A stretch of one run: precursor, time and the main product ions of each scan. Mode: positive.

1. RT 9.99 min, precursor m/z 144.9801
121.9642 <100>,
144.9809 <23>,
131.9584 <15>,
123.9618 <12>,
133.9609 <5>,
85.0371 <3>,
122.9668 <2>

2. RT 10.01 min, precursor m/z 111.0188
96.0082 <100>,
87.0029 <86>,
100.0100 <20>,
97.0077 <20>,
106.0143 <12>,
77.9978 <8>,
88.0053 <5>,
97.0267 <4>,
99.0113 <4>,
82.0630 <3>,
107.0127 <3>,
78.9985 <3>,
79.0171 <2>,
105.0124 <2>

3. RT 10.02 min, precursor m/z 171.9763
148.9630 <100>,
171.9739 <68>,
150.9536 <51>,
116.9708 <44>,
129.9564 <36>,
149.9418 <28>,
147.9643 <27>,
139.9838 <25>,
112.9519 <23>,
90.9038 <16>,
89.0105 <16>,
131.9282 <15>,
118.9693 <13>,
89.9033 <13>,
130.9686 <13>,
95.0842 <11>,
90.9473 <11>,
158.9621 <11>,
74.9343 <10>,
124.9525 <10>,
149.9597 <10>,
102.9666 <10>,
160.9422 <9>,
107.9498 <9>,
116.9344 <8>,
165.9997 <8>,
100.9385 <7>,
170.1795 <7>,
112.9796 <7>,
131.9747 <7>,
138.9754 <7>,
109.0438 <6>,
106.9603 <5>,
147.9916 <5>

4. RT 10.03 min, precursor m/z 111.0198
87.0038 <100>,
96.0088 <72>,
97.0094 <22>,
99.0117 <12>,
88.0047 <10>,
106.0133 <9>,
105.0149 <9>,
100.0109 <8>,
77.9980 <7>,
98.0057 <3>,
107.0112 <3>,
109.0168 <2>

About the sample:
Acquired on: maXis
Method: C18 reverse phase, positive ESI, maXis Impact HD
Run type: blank
Study: HMP cultures full set
